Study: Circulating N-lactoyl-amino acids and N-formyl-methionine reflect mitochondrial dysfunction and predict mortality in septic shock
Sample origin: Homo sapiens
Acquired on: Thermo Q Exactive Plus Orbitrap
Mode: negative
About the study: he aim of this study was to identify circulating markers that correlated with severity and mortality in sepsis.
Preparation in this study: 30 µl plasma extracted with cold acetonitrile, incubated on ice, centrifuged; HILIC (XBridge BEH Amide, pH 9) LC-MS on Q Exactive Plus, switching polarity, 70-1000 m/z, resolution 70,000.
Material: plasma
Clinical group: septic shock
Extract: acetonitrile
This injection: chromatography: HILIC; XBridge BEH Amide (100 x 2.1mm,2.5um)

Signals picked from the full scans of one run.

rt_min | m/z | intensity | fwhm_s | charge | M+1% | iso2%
6.34 | 395.056 | 1.9e5 | 6 | - | - | -
6.34 | 201.026 | 1.9e5 | 8 | - | - | -
6.34 | 158.939 | 1.7e5 | 4 | - | - | -
6.34 | 91.030 | 1.6e5 | 9 | - | - | -
6.34 | 605.005 | 1.5e5 | 6 | - | - | -
6.34 | 88.041 | 1.3e5 | 22 | - | - | -
6.34 | 78.265 | 1.3e5 | 5 | - | - | -
6.34 | 240.001 | 1.2e5 | 5 | - | - | -
6.34 | 111.020 | 9.5e4 | 22 | - | - | -
6.34 | 203.068 | 8.4e4 | 8 | - | - | -
6.34 | 94.030 | 7.0e4 | 20 | - | - | -
6.34 | 317.046 | 6.6e4 | 6 | - | - | -
6.36 | 129.019 | 3.8e5 | 7 | - | - | -
6.36 | 117.017 | 2.3e5 | 7 | - | - | -
6.36 | 431.023 | 2.1e5 | 5 | - | - | -
6.36 | 261.073 | 1.7e5 | 6 | - | - | -
6.36 | 80.012 | 1.3e5 | 15 | - | - | -
6.36 | 112.986 | 1.2e5 | 25 | - | - | -
6.36 | 223.082 | 8.1e4 | 21 | - | - | -
6.36 | 103.004 | 7.6e4 | 18 | - | - | -
6.36 | 130.087 | 7.4e4 | 20 | - | - | -
6.36 | 112.040 | 7.2e4 | 7 | - | - | -
6.36 | 117.056 | 5.5e4 | 20 | - | - | -
6.38 | 389.126 | 2.9e5 | 11 | - | - | -
6.38 | 164.978 | 1.8e5 | 16 | - | - | -
6.38 | 96.009 | 1.8e5 | 55 | - | - | -
6.38 | 396.115 | 1.4e5 | 5 | - | - | -
6.38 | 270.943 | 1.2e5 | 12 | - | - | -
6.38 | 158.989 | 1.0e5 | 29 | - | - | -
6.38 | 391.123 | 8.6e4 | 10 | - | - | -
6.38 | 157.994 | 6.2e4 | 18 | - | - | -
6.38 | 162.960 | 5.8e4 | 10 | - | - | -
6.38 | 148.041 | 4.2e4 | 18 | - | - | -
6.40 | 100.986 | 6.8e5 | 19 | - | - | -
6.40 | 204.971 | 4.4e5 | 14 | - | - | -
6.40 | 286.974 | 3.1e5 | 16 | - | - | -
6.40 | 114.933 | 1.2e5 | 4 | - | - | -
6.40 | 127.948 | 9.2e4 | 6 | - | - | -
6.40 | 134.919 | 9.0e4 | 5 | - | - | -
6.40 | 188.939 | 5.1e4 | 11 | - | - | -
6.42 | 92.026 | 6.1e4 | 20 | - | - | -
6.42 | 126.905 | 6.1e4 | 11 | - | - | -
6.42 | 310.935 | 5.4e4 | 10 | - | - | -
6.44 | 233.078 | 7.8e5 | 9 | 1 | 9 | -
6.44 | 215.068 | 6.2e5 | 9 | 1 | 9 | -
6.44 | 255.060 | 2.7e5 | 7 | 1 | 11 | -
6.44 | 255.048 | 1.8e5 | 9 | - | - | -
6.44 | 277.042 | 1.1e5 | 7 | - | - | -
6.44 | 556.944 | 4.5e4 | 7 | - | - | -
6.44 | 199.170 | 3.5e4 | 16 | - | - | -
6.46 | 416.145 | 5.1e5 | 10 | - | - | -
6.46 | 105.038 | 3.8e5 | 19 | - | - | -
6.46 | 229.094 | 2.6e5 | 13 | - | - | -
6.46 | 155.046 | 2.5e5 | 12 | - | - | -
6.46 | 508.219 | 2.2e5 | 10 | - | - | -
6.46 | 285.990 | 1.3e5 | 12 | - | - | -
6.46 | 434.949 | 1.2e5 | 12 | - | - | -
6.46 | 352.946 | 1.2e5 | 11 | - | - | -
6.46 | 435.152 | 1.1e5 | 7 | - | - | -
6.46 | 516.952 | 1.1e5 | 12 | - | - | -
6.46 | 144.976 | 9.1e4 | 20 | - | - | -
6.46 | 415.142 | 7.6e4 | 7 | - | - | -
6.46 | 171.041 | 7.0e4 | 9 | - | - | -
6.46 | 622.168 | 6.4e4 | 9 | - | - | -
6.46 | 474.941 | 6.3e4 | 7 | - | - | -
6.46 | 220.945 | 6.2e4 | 7 | - | - | -
6.46 | 499.218 | 5.2e4 | 6 | - | - | -
6.46 | 196.983 | 4.9e4 | 9 | - | - | -
6.46 | 134.047 | 4.7e4 | 20 | - | - | -
6.46 | 359.045 | 4.7e4 | 6 | - | - | -
6.46 | 622.916 | 4.6e4 | 7 | - | - | -
6.46 | 344.958 | 4.6e4 | 10 | - | - | -
6.46 | 458.910 | 4.4e4 | 6 | - | - | -
6.46 | 132.020 | 4.4e4 | 18 | - | - | -
6.46 | 540.913 | 3.9e4 | 6 | - | - | -
6.46 | 426.962 | 3.5e4 | 9 | - | - | -
6.46 | 311.097 | 3.3e4 | 6 | - | - | -
6.46 | 412.167 | 3.3e4 | 7 | - | - | -
6.46 | 541.199 | 3.2e4 | 5 | - | - | -
6.46 | 137.996 | 3.0e4 | 15 | - | - | -
6.48 | 96.960 | 6.8e5 | 5 | - | - | -
6.48 | 335.139 | 9.1e4 | 9 | - | - | -
6.48 | 392.939 | 8.3e4 | 7 | - | - | -
6.48 | 262.955 | 7.4e4 | 11 | - | - | -
6.48 | 173.957 | 6.0e4 | 9 | - | - | -
6.48 | 146.966 | 5.7e4 | 6 | - | - | -
6.48 | 101.981 | 5.6e4 | 7 | - | - | -
6.48 | 114.980 | 5.2e4 | 17 | - | - | -
6.48 | 384.951 | 4.2e4 | 7 | - | - | -
6.48 | 174.955 | 4.1e4 | 6 | - | - | -
6.48 | 165.005 | 3.9e4 | 12 | - | - | -
6.48 | 638.947 | 3.9e4 | 9 | - | - | -
6.48 | 143.991 | 3.7e4 | 11 | - | - | -
6.48 | 286.917 | 3.2e4 | 9 | - | - | -
6.48 | 248.072 | 3.1e4 | 6 | - | - | -
6.48 | 107.025 | 3.0e4 | 10 | - | - | -
6.50 | 344.006 | 2.5e5 | 7 | - | - | -
6.50 | 388.913 | 5.9e4 | 9 | - | - | -
6.50 | 365.988 | 4.8e4 | 7 | - | - | -
6.50 | 128.045 | 3.7e4 | 17 | - | - | -
6.50 | 119.976 | 3.7e4 | 10 | - | - | -
6.50 | 118.918 | 3.4e4 | 15 | - | - | -
6.52 | 274.105 | 2.3e5 | 6 | - | - | -
6.52 | 79.957 | 1.3e5 | 5 | - | - | -
6.52 | 134.018 | 1.0e5 | 10 | - | - | -
6.52 | 318.020 | 8.4e4 | 10 | - | - | -
6.52 | 476.966 | 4.7e4 | 7 | - | - | -
6.52 | 192.911 | 3.8e4 | 9 | - | - | -
6.54 | 238.892 | 7.8e5 | 6 | - | - | -
6.54 | 260.873 | 6.3e5 | 7 | - | - | -
6.54 | 282.948 | 3.8e5 | 9 | - | - | -
6.54 | 114.933 | 2.5e5 | 5 | - | - | -
6.54 | 402.805 | 2.5e5 | 5 | - | - | -
6.54 | 218.905 | 2.5e5 | 5 | - | - | -
6.54 | 411.020 | 1.7e5 | 6 | - | - | -
6.54 | 120.938 | 1.6e5 | 6 | - | - | -
6.54 | 134.916 | 9.3e4 | 7 | - | - | -
6.54 | 180.943 | 8.6e4 | 6 | - | - | -
6.54 | 394.006 | 8.2e4 | 4 | - | - | -
6.54 | 136.953 | 7.8e4 | 6 | - | - | -
6.54 | 338.855 | 7.0e4 | 5 | - | - | -
6.54 | 632.205 | 6.7e4 | 5 | - | - | -
6.54 | 240.887 | 6.3e4 | 5 | - | - | -
6.54 | 224.906 | 4.9e4 | 7 | - | - | -
6.54 | 134.895 | 4.9e4 | 9 | - | - | -
6.54 | 158.934 | 4.4e4 | 7 | - | - | -
6.54 | 161.948 | 3.9e4 | 5 | - | - | -
6.54 | 106.059 | 3.8e4 | 14 | - | - | -
6.54 | 552.952 | 3.6e4 | 5 | - | - | -
6.56 | 336.859 | 5.3e5 | 5 | - | - | -
6.56 | 88.988 | 4.7e5 | 11 | - | - | -
6.56 | 190.036 | 3.9e5 | 6 | - | - | -
6.56 | 176.934 | 3.3e5 | 7 | - | - | -
6.56 | 358.841 | 2.9e5 | 5 | - | - | -
6.56 | 456.808 | 2.8e5 | 5 | - | - | -
6.56 | 230.031 | 2.7e5 | 6 | - | - | -
6.56 | 342.877 | 2.5e5 | 7 | - | - | -
6.56 | 380.823 | 2.2e5 | 5 | - | - | -
6.56 | 478.790 | 1.6e5 | 5 | - | - | -
6.56 | 544.736 | 1.5e5 | 5 | - | - | -
6.56 | 111.009 | 1.5e5 | 12 | - | - | -
6.56 | 522.754 | 1.4e5 | 5 | - | - | -
6.56 | 500.771 | 1.2e5 | 5 | - | - | -
6.56 | 248.973 | 1.2e5 | 18 | - | - | -
6.56 | 484.808 | 1.2e5 | 5 | - | - | -
6.56 | 232.883 | 1.1e5 | 5 | - | - | -
6.56 | 236.078 | 1.0e5 | 9 | - | - | -
6.56 | 424.880 | 1.0e5 | 5 | - | - | -
6.56 | 142.051 | 9.7e4 | 6 | - | - | -
6.56 | 331.839 | 9.4e4 | 5 | - | - | -
6.56 | 364.951 | 9.1e4 | 7 | - | - | -
6.56 | 433.002 | 8.4e4 | 7 | - | - | -
6.56 | 276.847 | 7.9e4 | 6 | - | - | -
6.56 | 143.916 | 6.2e4 | 12 | - | - | -
6.56 | 254.866 | 6.1e4 | 5 | - | - | -
6.56 | 358.851 | 5.4e4 | 5 | - | - | -
6.56 | 464.872 | 5.3e4 | 7 | - | - | -
6.56 | 95.952 | 5.0e4 | 5 | - | - | -
6.56 | 418.779 | 4.7e4 | 5 | - | - | -
6.56 | 396.797 | 4.0e4 | 5 | - | - | -
6.56 | 92.044 | 3.9e4 | 10 | - | - | -
6.56 | 119.941 | 3.4e4 | 5 | - | - | -
6.56 | 346.902 | 3.4e4 | 7 | - | - | -
6.56 | 574.934 | 3.3e4 | 5 | - | - | -
6.56 | 213.079 | 3.2e4 | 9 | - | - | -
6.56 | 210.973 | 2.8e4 | 6 | - | - | -
6.58 | 166.015 | 5.0e5 | 10 | 1 | 7 | -
6.58 | 85.030 | 4.7e5 | 9 | - | - | -
6.58 | 122.025 | 3.6e5 | 11 | - | - | -
6.58 | 135.027 | 2.8e5 | 11 | 1 | 13 | 9
6.58 | 240.938 | 2.5e5 | 9 | - | - | -
6.58 | 115.004 | 2.1e5 | 11 | - | - | -
6.58 | 373.010 | 1.8e5 | 9 | - | - | -
6.58 | 240.007 | 1.8e5 | 5 | - | - | -
6.58 | 322.941 | 1.7e5 | 9 | - | - | -
6.58 | 382.869 | 8.0e4 | 6 | - | - | -
6.58 | 306.910 | 7.6e4 | 7 | - | - | -
6.58 | 223.969 | 6.7e4 | 5 | - | - | -
6.58 | 454.984 | 5.3e4 | 7 | - | - | -
6.58 | 312.823 | 3.8e4 | 16 | - | - | -
6.58 | 288.950 | 2.9e4 | 5 | - | - | -
6.60 | 116.929 | 7.1e5 | 20 | - | - | -
6.60 | 172.958 | 6.5e5 | 5 | - | - | -
6.60 | 194.906 | 5.5e5 | 5 | - | - | -
6.60 | 167.021 | 2.9e5 | 5 | - | - | -
6.60 | 147.041 | 9.5e4 | 5 | - | - | -
6.60 | 126.017 | 8.8e4 | 22 | - | - | -
6.60 | 195.906 | 8.6e4 | 5 | - | - | -
6.60 | 298.922 | 6.0e4 | 7 | - | - | -
6.60 | 338.915 | 3.4e4 | 7 | - | - | -
6.60 | 138.020 | 3.1e4 | 15 | - | - | -
6.62 | 195.051 | 5.5e5 | 6 | - | - | -
6.62 | 93.010 | 1.3e5 | 22 | - | - | -
6.64 | 90.010 | 8.7e4 | 18 | - | - | -
6.68 | 145.540 | 7.6e5 | 6 | - | - | -
6.68 | 86.025 | 4.0e5 | 7 | - | - | -
6.68 | 935.193 | 3.6e5 | 6 | - | - | -
6.68 | 291.923 | 2.8e5 | 8 | - | - | -
6.68 | 102.020 | 1.3e5 | 13 | - | - | -
6.68 | 231.063 | 9.1e4 | 10 | - | - | -
6.70 | 989.105 | 6.2e5 | 5 | - | - | -
6.70 | 114.056 | 6.0e5 | 7 | - | - | -
6.70 | 157.098 | 5.7e5 | 6 | - | - | -
6.70 | 77.298 | 4.5e5 | 7 | - | - | -
6.70 | 292.101 | 4.3e5 | 8 | - | - | -
6.70 | 292.251 | 4.3e5 | 6 | - | - | -
6.70 | 169.977 | 3.8e5 | 7 | - | - | -
6.70 | 201.088 | 3.6e5 | 6 | - | - | -
6.70 | 284.033 | 3.0e5 | 6 | - | - | -
6.70 | 73.023 | 2.7e5 | 6 | - | - | -
6.70 | 203.068 | 2.6e5 | 9 | - | - | -
6.70 | 973.140 | 2.6e5 | 7 | - | - | -
6.70 | 87.032 | 2.4e5 | 6 | - | - | -
6.70 | 123.545 | 2.3e5 | 8 | - | - | -
6.70 | 173.057 | 2.3e5 | 8 | - | - | -
6.70 | 212.075 | 2.2e5 | 313 | - | - | -
6.70 | 348.999 | 2.0e5 | 12 | - | - | -
6.70 | 426.998 | 1.8e5 | 8 | - | - | -
6.70 | 100.041 | 1.6e5 | 10 | - | - | -
6.70 | 160.025 | 1.2e5 | 25 | - | - | -
6.70 | 129.067 | 9.7e4 | 10 | - | - | -
6.72 | 203.104 | 6.8e5 | 6 | - | - | -
6.72 | 681.050 | 6.8e5 | 7 | - | - | -
6.72 | 505.040 | 5.6e5 | 6 | - | - | -
6.72 | 82.259 | 4.5e5 | 7 | - | - | -
6.72 | 168.007 | 4.1e5 | 7 | - | - | -
6.72 | 496.045 | 4.0e5 | 5 | - | - | -
6.72 | 659.570 | 3.8e5 | 7 | - | - | -
6.72 | 73.232 | 3.6e5 | 3 | - | - | -
6.72 | 311.020 | 3.5e5 | 7 | - | - | -
6.72 | 244.001 | 3.4e5 | 7 | - | - | -
6.72 | 625.115 | 3.4e5 | 6 | - | - | -
6.72 | 337.021 | 3.3e5 | 6 | - | - | -
6.72 | 174.041 | 3.0e5 | 7 | - | - | -
6.72 | 101.048 | 2.5e5 | 6 | - | - | -
6.72 | 87.009 | 2.2e5 | 8 | - | - | -
6.72 | 171.077 | 2.2e5 | 6 | - | - | -
6.72 | 146.025 | 1.2e5 | 79 | - | - | -
6.72 | 189.088 | 1.2e5 | 6 | - | - | -
6.74 | 369.060 | 4.7e5 | 9 | - | - | -
6.74 | 366.986 | 4.5e5 | 8 | - | - | -
6.74 | 347.004 | 2.7e5 | 21 | - | - | -
6.74 | 291.154 | 2.6e5 | 3 | - | - | -
6.74 | 143.108 | 1.3e5 | 43 | - | - | -
6.74 | 71.162 | 8.0e4 | 9 | - | - | -
6.76 | 92.035 | 7.4e5 | 8 | - | - | -
6.76 | 328.835 | 4.2e5 | 6 | - | - | -
6.76 | 105.038 | 1.9e5 | 163 | - | - | -
6.76 | 157.123 | 1.5e5 | 232 | - | - | -
6.78 | 83.025 | 7.3e5 | 7 | - | - | -
6.78 | 314.055 | 8.7e4 | 12 | - | - | -
6.78 | 157.062 | 5.9e4 | 5 | - | - | -
6.80 | 205.035 | 3.9e5 | 12 | 1 | 8 | -
6.80 | 391.009 | 2.2e5 | 16 | - | - | -
6.80 | 237.007 | 9.7e4 | 6 | - | - | -
6.80 | 149.009 | 6.4e4 | 8 | - | - | -
6.80 | 227.087 | 5.7e4 | 121 | - | - | -
6.80 | 234.081 | 4.8e4 | 10 | - | - | -
6.80 | 199.170 | 4.3e4 | 285 | - | - | -
6.82 | 307.078 | 5.3e5 | 7 | - | - | -
6.82 | 703.032 | 1.1e5 | 8 | - | - | -
6.82 | 209.030 | 1.0e5 | 10 | - | - | -
6.82 | 143.021 | 9.8e4 | 34 | - | - | -
6.82 | 957.174 | 5.8e4 | 6 | - | - | -
6.82 | 219.015 | 5.1e4 | 6 | - | - | -
6.82 | 149.055 | 4.6e4 | 58 | - | - | -
6.82 | 97.030 | 3.5e4 | 104 | - | - | -
6.84 | 433.015 | 3.1e5 | 16 | 1 | 13 | -
6.84 | 91.030 | 2.6e5 | 37 | - | - | -
6.84 | 305.063 | 2.3e5 | 5 | - | - | -
6.84 | 272.072 | 1.4e5 | 9 | - | - | -
6.84 | 665.085 | 1.4e5 | 11 | - | - | -
6.84 | 114.056 | 6.5e4 | 16 | - | - | -
6.84 | 126.031 | 4.6e4 | 469 | - | - | -
6.84 | 541.023 | 3.5e4 | 8 | - | - | -
6.84 | 995.122 | 3.3e4 | 5 | - | - | -
6.84 | 135.971 | 2.9e4 | 95 | - | - | -
6.86 | 335.048 | 5.6e5 | 22 | 1 | 12 | 6
6.86 | 294.994 | 2.6e5 | 10 | - | - | -
6.86 | 255.233 | 2.3e5 | 267 | 1 | 14 | -
6.86 | 627.139 | 1.4e5 | 10 | - | - | -
6.86 | 687.068 | 1.1e5 | 10 | 1 | 24 | -
6.86 | 709.050 | 7.1e4 | 10 | 1 | 29 | -
6.86 | 293.998 | 6.8e4 | 7 | - | - | -
6.86 | 250.987 | 5.7e4 | 7 | - | - | -
6.86 | 725.016 | 5.6e4 | 10 | - | - | -
6.86 | 135.045 | 4.9e4 | 506 | - | - | -
6.86 | 154.999 | 4.7e4 | 11 | - | - | -
6.86 | 142.051 | 4.0e4 | 519 | - | - | -
6.86 | 181.045 | 3.5e4 | 6 | - | - | -
6.86 | 240.007 | 3.5e4 | 12 | - | - | -
6.86 | 158.994 | 3.3e4 | 6 | - | - | -
6.86 | 368.985 | 3.1e4 | 10 | - | - | -
6.88 | 449.153 | 4.9e5 | 5 | 1 | 16 | -
6.88 | 87.009 | 4.2e5 | 12 | - | - | -
6.88 | 129.019 | 4.1e5 | 12 | - | - | -
6.88 | 401.069 | 1.8e5 | 8 | - | - | -
6.88 | 118.041 | 9.4e4 | 224 | - | - | -
6.88 | 407.090 | 9.0e4 | 8 | - | - | -
6.88 | 448.990 | 7.5e4 | 15 | - | - | -
6.88 | 224.073 | 6.9e4 | 6 | - | - | -
6.88 | 261.073 | 6.9e4 | 11 | - | - | -
6.88 | 649.121 | 6.5e4 | 11 | - | - | -
6.88 | 530.032 | 6.0e4 | 6 | - | - | -
6.88 | 671.103 | 5.9e4 | 9 | - | - | -
6.88 | 255.060 | 5.1e4 | 11 | - | - | -
6.88 | 285.989 | 4.7e4 | 24 | - | - | -
6.88 | 216.071 | 3.4e4 | 11 | - | - | -
6.88 | 747.006 | 3.2e4 | 11 | - | - | -
6.90 | 357.029 | 3.4e5 | 24 | 1 | 10 | -
6.90 | 122.025 | 1.8e5 | 34 | - | - | -
6.90 | 190.934 | 1.2e5 | 7 | - | - | -
6.90 | 351.022 | 9.8e4 | 15 | - | - | -
6.90 | 126.017 | 7.4e4 | 314 | - | - | -
6.90 | 392.132 | 6.3e4 | 6 | - | - | -
6.90 | 80.012 | 5.5e4 | 46 | - | - | -
6.90 | 731.032 | 5.4e4 | 12 | - | - | -
6.90 | 411.033 | 4.3e4 | 10 | - | - | -
6.90 | 171.139 | 4.2e4 | 284 | - | - | -
6.90 | 125.024 | 3.4e4 | 21 | - | - | -
6.90 | 140.963 | 3.3e4 | 11 | - | - | -
6.92 | 147.030 | 3.2e5 | 19 | 1 | 6 | -
6.92 | 115.004 | 1.1e5 | 31 | - | - | -
6.92 | 280.043 | 1.0e5 | 10 | - | - | -
6.92 | 515.018 | 8.0e4 | 15 | - | - | -
6.92 | 335.158 | 6.5e4 | 7 | - | - | -
6.92 | 141.023 | 5.8e4 | 36 | - | - | -
6.92 | 145.014 | 5.3e4 | 25 | - | - | -
6.92 | 236.024 | 4.4e4 | 13 | - | - | -
6.92 | 152.047 | 4.2e4 | 61 | - | - | -
6.92 | 290.915 | 3.3e4 | 10 | - | - | -
6.94 | 342.000 | 4.8e5 | 16 | - | - | -
6.94 | 439.033 | 1.4e5 | 37 | 1 | 14 | -
6.94 | 135.027 | 1.3e5 | 25 | - | - | -
6.94 | 373.003 | 1.1e5 | 29 | - | - | -
6.94 | 137.036 | 1.0e5 | 26 | - | - | -
6.94 | 455.007 | 7.2e4 | 37 | - | - | -
6.94 | 141.011 | 6.4e4 | 7 | - | - | -
6.94 | 521.036 | 5.7e4 | 36 | - | - | -
6.94 | 563.183 | 4.5e4 | 5 | - | - | -
6.94 | 247.057 | 4.2e4 | 7 | - | - | -
6.94 | 191.056 | 3.8e4 | 114 | - | - | -
6.94 | 164.978 | 3.7e4 | 77 | - | - | -
6.94 | 341.178 | 3.7e4 | 5 | - | - | -
6.96 | 161.046 | 5.4e5 | 176 | - | - | -
6.96 | 296.038 | 3.7e5 | 14 | 1 | 9 | 8
6.96 | 293.136 | 1.4e5 | 11 | - | - | -
6.96 | 299.156 | 8.3e4 | 10 | - | - | -
6.96 | 143.035 | 6.8e4 | 118 | - | - | -
6.96 | 99.009 | 5.8e4 | 508 | - | - | -
6.96 | 503.162 | 5.6e4 | 6 | - | - | -
6.98 | 92.035 | 6.9e5 | 500 | - | - | -
6.98 | 146.046 | 1.1e5 | 37 | - | - | -
6.98 | 112.041 | 7.1e4 | 326 | - | - | -
6.98 | 185.076 | 6.6e4 | 97 | - | - | -
6.98 | 240.001 | 6.5e4 | 18 | - | - | -
6.98 | 141.011 | 6.1e4 | 35 | - | - | -
6.98 | 103.004 | 5.7e4 | 181 | - | - | -
6.98 | 200.945 | 5.2e4 | 70 | - | - | -
6.98 | 130.051 | 4.8e4 | 127 | - | - | -
6.98 | 537.010 | 3.1e4 | 24 | - | - | -
7.00 | 132.030 | 2.0e5 | 56 | - | - | -
7.00 | 253.033 | 8.9e4 | 11 | - | - | -
7.00 | 82.954 | 5.8e4 | 79 | - | - | -
7.00 | 118.942 | 5.6e4 | 71 | - | - | -
7.00 | 163.025 | 5.2e4 | 146 | - | - | -
7.00 | 177.041 | 3.5e4 | 478 | - | - | -
7.02 | 135.030 | 3.6e5 | 125 | - | - | -
7.02 | 100.986 | 2.9e5 | 268 | - | - | -
7.02 | 147.041 | 3.8e4 | 36 | - | - | -
7.04 | 195.051 | 3.8e5 | 98 | - | - | -
7.04 | 307.151 | 2.7e5 | 11 | 1 | 15 | -
7.04 | 313.172 | 1.6e5 | 13 | - | - | -
7.04 | 187.109 | 4.0e4 | 8 | - | - | -
7.06 | 120.012 | 5.5e5 | 10 | - | - | -
7.06 | 151.985 | 1.2e5 | 13 | - | - | -
7.08 | 172.958 | 6.2e5 | 10 | - | - | -
7.08 | 260.999 | 3.7e5 | 18 | 1 | 6 | 11
7.08 | 119.976 | 2.5e5 | 13 | - | - | -
7.08 | 74.007 | 7.0e4 | 10 | - | - | -
7.08 | 240.016 | 5.3e4 | 12 | - | - | -
7.08 | 90.028 | 4.0e4 | 486 | - | - | -
7.08 | 79.958 | 3.7e4 | 13 | - | - | -
7.11 | 122.976 | 1.6e5 | 13 | - | - | -
7.11 | 300.991 | 9.4e4 | 25 | - | - | -
7.11 | 343.002 | 9.0e4 | 19 | - | - | -
7.11 | 149.046 | 4.1e4 | 122 | - | - | -
7.11 | 425.005 | 3.9e4 | 20 | - | - | -
7.11 | 382.994 | 3.7e4 | 23 | - | - | -
7.11 | 137.987 | 3.5e4 | 23 | - | - | -
7.13 | 154.062 | 6.4e5 | 17 | - | - | -
7.13 | 276.973 | 4.1e4 | 16 | - | - | -
7.13 | 320.062 | 2.9e4 | 8 | - | - | -
7.15 | 158.970 | 2.8e4 | 87 | - | - | -
7.19 | 722.708 | 1.3e5 | 12 | 2 | 91 | -
7.19 | 213.002 | 3.3e4 | 262 | - | - | -
7.21 | 167.021 | 3.2e5 | 116 | - | - | -
7.21 | 202.120 | 7.8e4 | 14 | - | - | -
7.21 | 700.714 | 3.0e4 | 12 | 2 | 114 | -
7.30 | 91.030 | 1.9e5 | 84 | - | - | -
